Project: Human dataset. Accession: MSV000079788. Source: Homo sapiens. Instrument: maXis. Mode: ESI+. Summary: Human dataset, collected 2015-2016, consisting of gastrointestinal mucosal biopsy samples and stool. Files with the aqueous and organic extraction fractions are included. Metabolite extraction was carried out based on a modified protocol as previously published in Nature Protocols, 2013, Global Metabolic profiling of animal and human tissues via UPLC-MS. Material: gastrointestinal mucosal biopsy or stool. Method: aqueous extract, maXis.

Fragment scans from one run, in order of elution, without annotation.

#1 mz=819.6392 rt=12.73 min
156.0856|66
184.0784|528
185.0768|67
186.0855|77
214.9594|62
244.0713|94
264.2830|71
265.9952|78
282.8362|72
286.8250|93
296.3491|67
309.2468|69
347.6546|63
359.0282|66
364.8975|62
413.2743|64
413.3430|62
475.3010|66
506.5096|77
508.7624|80
520.5273|68
549.2672|71
550.8616|71
552.8407|93
589.1017|85
599.3840|78
606.3732|78
632.8033|69
652.5109|71
656.6711|85
686.7819|73
690.4802|63
703.1469|64
794.4539|71
817.4777|81
819.6403|999

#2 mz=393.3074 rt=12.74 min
115.9671|108
121.0322|135
141.8359|60
141.9922|57
145.0176|116
149.0274|999
150.0312|151
155.9906|58
156.9802|62
158.9965|170
167.0386|86
171.0341|61
173.0155|120
174.9927|60
175.0320|65
183.0372|67
184.0762|63
184.9867|79
185.0135|66
186.0219|62
187.0311|70
189.0122|55
189.9372|57
199.0108|88
199.0297|60
203.0298|60
209.0523|61
227.0584|59
240.0868|81
247.1293|76
281.8664|58
331.1926|79
351.7495|59
367.2010|95
391.3302|61
393.3079|124

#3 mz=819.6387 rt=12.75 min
122.1129|61
136.0720|62
158.9651|57
164.9256|58
184.0770|414
185.0865|73
187.0308|54
204.0889|56
231.1230|57
238.1105|62
238.9424|54
258.2576|73
262.8362|57
264.2722|70
284.0074|83
285.0087|57
301.2062|64
304.0105|54
342.3218|54
354.7495|67
366.1525|103
374.3658|57
399.2382|82
414.2263|62
426.7317|58
428.2318|79
437.3749|67
460.2480|56
519.2741|64
523.5362|56
529.2506|56
622.0657|56
633.6005|129
791.5285|57
817.6901|57
819.6357|999

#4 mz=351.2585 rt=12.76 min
95.0755|52
97.0862|49
98.9855|51
104.1090|45
107.0892|37
108.0685|48
109.1021|37
121.1046|39
125.0068|150
126.8588|52
151.1163|49
157.0151|55
159.0040|45
166.0690|37
171.0003|57
183.8260|42
184.0778|999
185.0825|90
186.0833|57
187.9045|42
218.1233|45
230.1467|52
236.1026|49
236.2456|66
246.8888|41
255.1492|47
256.2691|122
263.2682|47
264.2744|583
265.2296|48
265.2808|97
266.9416|38
307.3050|39
312.9724|45
318.1986|43
349.1928|59

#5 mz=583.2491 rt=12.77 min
163.9457|45
166.1572|40
172.9878|40
175.0673|36
175.9679|38
176.0655|43
184.8878|36
188.9042|40
191.0686|36
192.0866|44
213.2202|40
245.2340|35
246.0316|36
301.2217|42
302.0701|43
303.0797|43
323.1078|38
325.3087|35
337.2186|43
369.8456|47
371.2269|36
378.1604|43
385.2556|41
391.7595|41
398.8297|53
411.1622|46
420.0611|41
427.1551|41
429.1047|54
432.2439|39
445.7332|36
475.0088|36
501.3625|39
562.5748|49
576.7219|36
583.2489|999

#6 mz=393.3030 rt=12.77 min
121.0282|127
135.9294|75
140.9908|91
141.9743|88
145.0175|74
149.0252|999
149.9280|71
150.0307|280
156.9809|97
158.9985|262
159.0804|73
163.0180|75
170.9969|214
173.0151|131
173.0453|71
174.9923|112
179.0426|76
181.0549|102
184.0739|97
184.9892|75
185.0114|76
189.0106|74
191.0274|73
195.1151|71
198.0918|76
199.0256|92
213.0084|71
214.0948|76
217.0453|71
221.0552|74
234.9047|76
283.1201|73
331.1823|126
349.2407|77
366.9994|87
391.2876|93

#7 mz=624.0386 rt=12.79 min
331.9563|24
393.9761|35
413.9801|28
415.9774|25
455.9927|38
475.9979|30
477.9919|56
540.0099|134
541.0128|20
558.0218|37
622.0356|999
624.0382|25

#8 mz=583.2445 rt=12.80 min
124.0891|59
147.0749|60
173.0126|68
181.1886|68
190.0984|55
234.1236|70
235.1175|65
250.1813|57
259.0109|50
265.2413|70
268.9851|57
273.9158|75
301.1479|50
327.0188|66
329.1683|50
330.0091|68
331.7555|60
360.0269|51
369.1931|57
376.7478|53
390.2588|68
398.8027|48
407.8846|65
449.2112|72
515.3051|68
522.3047|51
533.8016|52
556.3641|50
558.0159|57
563.3673|54
579.6185|82
580.3596|130
580.4850|93
581.2625|54
581.4069|84
583.2436|999

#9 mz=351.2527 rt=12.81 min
87.9018|59
95.0894|75
103.0311|71
119.9830|69
121.1047|86
124.0849|59
125.0009|159
143.0054|66
147.1207|92
149.1338|68
151.0232|72
166.0652|78
169.0432|77
173.0100|71
174.9896|61
177.1524|64
184.0749|999
184.1026|79
185.0807|55
214.8936|64
215.1180|62
217.1988|71
227.1744|63
236.2338|63
246.1918|61
247.1314|55
256.2598|55
264.2697|502
265.2737|116
268.0604|59
284.2964|57
305.2092|71
311.2255|60
311.9377|63
349.1730|71
349.1978|136

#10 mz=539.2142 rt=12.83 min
117.9873|77
144.1046|77
163.1450|92
184.0745|90
195.9766|88
228.8927|81
230.9905|74
231.0238|84
231.0963|71
236.0571|85
247.0796|74
256.7426|78
257.2397|74
259.9567|87
264.2648|92
270.1403|84
275.0071|84
277.9453|75
282.2768|78
294.2843|81
335.0486|104
351.2155|91
351.2415|71
355.1453|106
373.1385|88
377.0537|75
378.7501|82
379.7682|77
387.9973|108
390.2480|85
476.3324|72
505.3282|74
536.6211|82
537.3098|210
537.5784|74
539.2155|999

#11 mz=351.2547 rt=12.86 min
68.9797|57
98.1078|52
98.9859|53
125.0036|55
127.0047|45
130.1239|53
135.9239|55
153.1684|54
157.0177|43
159.1294|37
172.0911|58
174.9898|37
179.0121|47
183.9634|61
184.0744|999
185.0742|103
185.9042|50
219.9056|49
220.0618|59
220.8942|39
226.2170|43
236.2425|39
239.1846|53
245.1888|37
256.2641|42
264.2726|270
265.2719|52
266.2689|45
268.1079|48
284.2988|121
291.0971|53
305.8072|38
307.8232|53
332.0710|40
346.2149|60
349.1817|87

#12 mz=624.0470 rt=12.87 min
351.9679|21
393.9779|32
413.9864|28
415.9836|29
455.9979|26
476.0055|28
478.0009|75
540.0179|116
558.0280|50
622.0439|999
624.0490|21

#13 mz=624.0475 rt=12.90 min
393.9785|40
413.9843|27
415.9806|23
455.9988|41
476.0034|46
478.0001|58
540.0176|145
541.0201|21
558.0284|43
622.0439|999
624.0466|30

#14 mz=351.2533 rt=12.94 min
57.9268|79
77.9681|84
102.0930|72
104.8815|88
110.0700|87
116.0509|110
116.1108|66
117.9623|71
121.1048|79
125.0013|243
131.0043|117
152.1465|102
182.9939|80
184.0748|999
185.0811|90
185.8851|66
198.2274|66
200.0141|63
212.8999|85
237.2210|65
238.1311|84
253.9115|84
256.2639|76
260.0037|79
264.2706|514
265.2723|115
266.2881|60
267.2848|69
270.1163|68
270.9828|84
284.3041|192
294.1707|96
294.8666|69
304.9108|88
310.3110|65
331.8100|72

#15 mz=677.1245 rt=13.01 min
115.9207|49
142.9353|182
151.0355|60
164.9180|45
184.0658|184
184.8805|58
206.9972|45
227.0594|51
267.2828|44
284.0260|45
285.2669|48
310.1544|55
312.8238|47
313.3197|51
317.1823|54
338.1732|47
344.0138|50
360.0302|62
361.0204|46
362.0118|48
364.2711|59
421.9777|45
474.9857|48
476.0026|66
476.7374|51
494.4370|50
515.2798|45
603.4667|45
623.4147|57
673.4909|59
674.4352|65
674.4946|80
675.1950|60
675.3699|45
675.5056|52
677.1259|999

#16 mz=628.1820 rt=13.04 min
149.0423|98
167.0506|38
207.0266|97
223.0590|532
224.0610|106
225.0391|312
226.0420|54
227.0333|45
266.9930|252
267.9923|64
268.9728|53
268.9918|36
281.0451|196
282.0471|101
285.0036|381
286.0051|141
297.0767|98
299.0546|401
300.0566|121
301.0538|41
324.9784|61
341.0112|143
343.0090|37
355.0627|999
355.1179|36
356.0639|335
357.0609|179
358.0605|78
359.0207|244
360.0190|138
361.0191|59
371.0937|210
372.0936|119
429.0797|107
430.0800|60
445.1136|58

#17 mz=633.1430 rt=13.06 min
101.0213|29
148.0620|36
149.0423|34
206.9281|30
207.0331|45
223.0606|58
224.0597|93
225.0532|114
226.0543|41
227.0338|40
267.9900|53
268.9906|42
269.9932|42
270.9838|32
281.0518|70
282.0490|36
283.0443|37
285.0051|126
286.2829|30
287.0041|60
299.0606|58
300.0569|39
301.0557|77
342.0278|29
343.0118|42
355.0641|93
356.0687|87
357.0625|136
358.0638|54
359.0223|41
359.0632|47
360.0286|46
372.0988|43
373.0945|62
631.5852|31
633.1429|999

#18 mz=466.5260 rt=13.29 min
111.0850|119
137.0651|140
140.8232|128
142.0004|114
144.9575|112
154.0141|165
154.9950|142
157.0782|117
160.9659|110
163.1116|119
173.0108|160
187.0012|123
198.9926|119
200.9969|137
210.1793|126
214.2485|263
234.0264|146
243.0611|151
297.9423|135
298.3405|121
305.1945|119
312.0316|112
314.8116|142
316.1709|121
325.2372|117
335.3483|133
345.2078|133
360.2215|149
385.3105|149
418.4028|121
421.2986|176
444.2507|121
456.6875|119
462.8206|128
463.3058|114
466.5264|999

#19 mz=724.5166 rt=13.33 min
107.0870|161
109.0625|110
119.0820|161
121.0976|201
123.1142|99
124.0863|103
129.0521|157
133.0984|146
143.0117|122
171.1184|106
184.0722|219
185.0363|99
201.1586|125
203.1759|172
209.0202|99
235.2419|116
245.2203|134
266.2810|120
267.2846|97
269.2238|164
279.2585|141
280.2733|116
330.2699|128
334.2327|108
337.2660|112
361.2697|999
362.2730|327
363.2689|192
364.2538|546
365.2500|225
366.2650|125
438.2944|261
509.4533|99
583.4925|404
584.4997|103
722.4916|189

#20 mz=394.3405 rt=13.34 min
94.0666|5
98.9737|5
106.0638|10
115.0525|5
124.8314|5
133.0875|6
134.0943|169
135.0973|16
149.0185|5
149.1180|5
153.0017|8
157.0887|7
158.9903|8
166.9821|6
173.0083|6
174.9879|7
189.0089|7
196.1017|6
221.8797|6
229.0366|6
282.2206|9
300.0570|5
303.3231|6
322.2483|34
323.2541|48
323.3094|7
323.4018|6
324.2580|7
328.7211|5
338.1762|7
346.0809|6
349.3613|5
354.9827|5
379.4139|6
392.4048|5
394.3412|999

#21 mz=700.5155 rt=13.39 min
95.0871|52
111.1178|48
123.1162|106
125.0935|101
135.1160|77
137.1315|70
141.8799|58
145.0990|52
175.1459|85
184.0703|264
184.1799|65
185.0724|48
189.1624|58
223.2079|52
256.9487|65
263.2364|57
267.2829|127
279.2634|151
280.2754|59
285.2859|48
306.2665|106
307.2778|56
311.2524|56
337.2672|999
338.2687|298
339.2750|134
350.2568|48
364.2572|246
365.2622|54
366.2696|52
438.2845|69
469.1332|52
559.5009|83
561.5080|84
563.4830|55
573.5432|50

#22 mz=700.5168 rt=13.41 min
109.0994|124
119.0854|45
125.0963|45
125.1281|45
135.1138|97
138.1379|47
139.1115|71
184.0697|252
205.0786|47
215.2442|47
216.8803|51
217.2054|45
261.2591|50
266.2792|78
267.2832|47
268.2819|47
279.2611|78
280.2649|89
281.2646|62
284.2929|44
306.2723|61
308.2947|43
311.2449|63
325.1696|45
331.2735|44
333.1829|50
337.2693|999
338.2722|427
339.2847|66
364.2537|281
365.2578|81
438.2910|50
559.4980|67
560.4953|63
698.4786|76
698.9808|44

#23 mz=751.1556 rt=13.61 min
117.0709|49
120.9633|52
124.9949|58
150.1359|44
154.0828|71
164.0086|50
178.1199|51
183.1261|48
184.0769|46
251.9578|64
291.2337|44
292.2881|46
312.6646|55
327.2198|44
341.0076|48
343.0184|46
346.7616|49
358.0791|46
361.2763|73
387.2901|125
392.3656|57
401.9758|49
415.1377|49
417.0352|65
438.3026|71
440.2980|54
490.0541|49
491.0478|90
491.1680|60
492.0488|52
519.2546|48
549.1791|60
604.5679|46
607.5186|54
749.2321|59
751.1553|999

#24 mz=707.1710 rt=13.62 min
149.0585|29
184.0732|166
185.0727|34
223.0648|106
224.0623|30
225.0426|54
225.0611|87
247.1704|28
281.0534|36
283.0484|39
285.0117|105
286.0105|47
287.0076|46
299.0638|54
300.0656|44
301.0616|52
302.0555|30
342.0190|29
343.0159|33
355.0714|120
356.0720|126
357.0683|143
358.0692|52
359.0283|90
359.0653|30
361.0243|48
371.1069|64
372.1009|72
373.0995|61
374.0963|29
430.0916|33
431.0849|66
433.0851|30
448.1319|28
704.9363|31
707.1714|999

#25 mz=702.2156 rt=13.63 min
147.0671|47
149.0456|155
167.0556|50
184.0738|119
207.0320|113
223.0651|336
224.0662|73
225.0437|205
266.9991|169
267.9994|50
281.0518|285
282.0529|88
285.0105|352
286.0117|70
297.0842|140
299.0616|339
300.0630|137
301.0591|87
337.2755|140
338.2747|60
341.0194|264
342.0207|75
343.0131|54
355.0710|999
356.0704|342
357.0689|152
359.0280|348
360.0332|173
361.0270|98
371.1010|283
372.0989|105
373.0979|101
429.0895|191
430.0875|83
431.0878|94
445.1206|72

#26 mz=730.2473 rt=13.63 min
93.0721|46
122.1078|46
124.9956|44
146.9800|43
149.0465|44
151.1482|41
164.9272|41
166.9423|58
184.0728|999
185.0773|77
190.9010|43
223.0691|49
251.2465|46
280.2801|41
282.8383|61
306.2881|49
307.2985|54
315.1879|43
337.2663|52
338.2839|44
339.2914|72
355.0743|43
363.2920|59
364.2931|43
365.2989|94
368.8736|43
388.2717|47
429.1024|47
491.1794|41
512.2109|46
669.6339|46
726.9979|57
727.4979|115
727.5421|68
728.0019|121
728.4705|80

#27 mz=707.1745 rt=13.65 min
182.9047|45
184.0751|311
185.0768|83
223.0663|82
224.0640|74
225.0485|47
225.0657|58
226.0502|50
285.0182|92
286.0125|75
287.0126|46
297.0990|47
299.0642|155
300.0646|158
302.0601|68
325.9945|43
334.3522|47
342.0207|54
343.0175|58
355.0721|196
356.0746|71
357.0699|229
358.0719|101
359.0596|85
360.0333|72
361.0264|94
362.0313|53
371.0920|53
373.0981|60
429.0995|57
429.1580|52
431.0942|167
447.1200|48
497.2889|56
703.4417|51
707.1746|999

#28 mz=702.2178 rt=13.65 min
147.0662|117
149.0460|152
184.0717|139
207.0349|117
223.0640|366
224.0649|146
225.0444|194
227.0436|88
266.9991|256
281.0524|278
282.0557|71
285.0127|279
286.0120|242
297.0816|94
298.0824|78
299.0619|345
300.0644|156
337.2753|320
338.2822|99
341.0205|191
342.0164|141
343.0265|69
355.0722|999
355.1599|86
356.0728|299
357.0703|256
358.0669|81
359.0292|471
360.0329|183
371.1051|143
372.1061|178
373.0987|120
429.0930|320
430.0921|169
431.0850|80
447.1117|67

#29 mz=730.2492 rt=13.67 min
90.9807|79
125.0063|93
133.0856|85
141.0720|62
146.9806|62
180.0449|63
184.0746|999
192.9121|69
225.0399|81
239.0966|67
268.7616|85
328.2882|79
328.6809|64
339.2915|78
346.7943|64
354.8065|78
363.2929|119
363.3340|74
364.2986|79
418.9983|72
478.3109|64
478.3631|71
505.1255|80
507.2811|73
541.1276|72
548.6537|67
551.5909|72
560.5248|66
566.3282|67
586.5386|78
632.6038|85
726.5103|80
727.5040|141
727.9911|123
728.0093|84
728.5161|77

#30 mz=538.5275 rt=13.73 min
109.1072|22
131.0787|21
236.2411|85
252.2725|193
253.2768|83
256.2684|71
264.2728|999
265.2757|208
266.2777|31
282.2820|242
283.2826|39
497.2865|21
502.4978|26
520.5141|34
522.5306|31
535.3251|24
536.6146|24

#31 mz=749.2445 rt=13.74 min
132.0910|87
146.9133|92
147.1192|103
157.1056|87
158.9723|85
175.1116|85
184.0739|167
203.1791|88
207.2224|90
217.1152|87
280.1473|87
284.0436|95
289.0164|127
299.0662|140
300.0598|120
301.0650|140
307.2809|85
321.7117|92
326.7764|100
356.0835|108
361.2787|152
364.2658|93
368.2259|92
374.2426|95
387.2890|97
400.7367|85
408.2726|102
476.0222|97
519.2324|88
558.0191|92
604.6277|127
608.3874|97
608.4920|97
640.3015|118
746.6689|88
749.2454|999

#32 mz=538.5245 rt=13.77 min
96.0805|25
158.1077|24
163.0395|23
211.8709|26
236.2401|31
252.2716|151
253.2756|33
256.2700|73
257.2683|25
264.2700|999
265.2740|189
266.2792|26
282.2800|188
283.2872|52
369.2502|25
490.4951|22
496.2353|21
497.2784|27
502.4978|32
520.5177|37
521.5170|33
523.5434|33
535.3278|60
535.3685|23
538.5312|31

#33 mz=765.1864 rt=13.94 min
146.9825|39
149.0404|38
190.8970|67
223.0581|50
224.0665|39
225.0524|42
239.0828|40
262.8434|39
286.0015|53
287.8153|44
288.1425|39
297.0778|54
298.0923|37
299.0804|42
300.0659|68
302.0491|37
316.9023|48
341.0101|42
341.1307|56
344.7639|34
346.7709|37
355.0593|49
357.0544|54
358.0508|57
359.0180|34
360.0177|41
419.0074|40
427.1105|35
505.0766|41
507.1059|37
563.0767|35
648.6594|45
652.7766|35
656.6013|37
763.2107|61
765.1887|999

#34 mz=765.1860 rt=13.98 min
158.9576|80
163.9991|93
168.0560|89
175.1222|84
181.0077|73
190.8921|73
205.1096|89
211.0592|73
223.0619|112
269.8444|96
282.0443|115
284.0273|91
300.0537|122
300.9411|112
301.0634|96
301.1618|79
322.7605|79
324.0939|80
334.2527|84
356.0600|93
357.0543|73
358.8071|94
359.0179|82
360.0167|103
371.2516|77
373.0769|86
433.1084|96
469.1864|103
489.7682|100
500.7162|91
519.2362|73
621.4612|75
625.5013|101
762.4749|89
763.5428|87
765.1829|999

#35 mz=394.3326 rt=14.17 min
91.9580|106
126.9723|123
133.9232|90
134.0912|174
151.0095|115
156.9835|88
158.9561|139
164.0826|126
170.9903|161
174.9849|115
185.8802|115
199.1997|88
211.0297|168
215.0333|84
225.0935|117
226.9433|117
235.8903|99
241.1211|84
245.0787|79
255.1629|97
256.0559|115
272.1342|115
283.0926|79
303.2238|135
304.2284|95
322.2427|117
323.2419|97
325.0957|119
331.1627|112
349.2171|88
351.0954|95
353.1656|101
355.1706|139
356.1340|137
377.2223|130
394.3321|999

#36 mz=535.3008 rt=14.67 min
135.0033|96
135.1119|89
140.0380|97
147.9538|94
158.9570|89
162.0105|94
170.0443|87
173.0670|101
203.0490|96
211.0398|119
231.0475|103
231.0929|117
233.0641|97
233.9693|135
236.2246|108
237.1114|85
244.2096|103
297.1332|85
299.1066|101
301.1935|115
309.1694|129
311.6629|97
340.1479|110
341.2008|115
343.2114|80
413.0718|81
444.2782|80
444.7937|80
467.3624|81
504.2893|117
516.3184|80
532.2934|106
533.2966|159
533.3445|101
533.4656|165
535.2999|999

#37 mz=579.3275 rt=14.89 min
90.9764|128
107.9642|85
140.9000|111
158.9609|104
177.0061|113
254.0349|81
260.9338|138
263.9639|96
280.2947|68
300.0317|94
310.0784|111
317.1891|68
320.1519|115
327.2098|85
328.2114|66
343.2175|196
344.2141|102
345.2142|72
373.2093|109
374.1871|72
379.0591|111
387.2452|121
389.0035|70
443.1221|70
493.2095|81
519.2397|79
522.3378|100
552.3444|72
576.3927|160
579.3247|999

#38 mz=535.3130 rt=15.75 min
120.9898|109
129.9864|145
148.9886|92
159.1222|124
162.0036|102
163.0299|94
174.9978|105
190.0164|111
191.0260|109
207.2010|98
230.9858|102
255.0489|126
287.1038|122
301.2030|117
312.1537|109
344.1588|122
351.2492|113
355.1342|98
363.1388|107
389.0315|92
409.0421|92
410.1806|135
423.1764|94
423.2622|113
449.2070|107
462.2765|117
469.1613|96
471.7654|120
487.3175|109
488.3932|115
506.2745|109
521.2411|120
532.3693|122
532.4969|143
533.3180|132
535.3069|999

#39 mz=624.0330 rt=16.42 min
393.9701|30
413.9750|23
415.9704|25
455.9870|26
475.9919|33
477.9883|52
540.0049|127
558.0154|38
622.0294|999
624.0334|26

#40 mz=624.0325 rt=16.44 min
331.9510|21
393.9694|30
413.9765|20
415.9714|21
455.9842|31
475.9929|28
477.9885|55
540.0065|137
558.0160|47
622.0290|999
624.0312|27
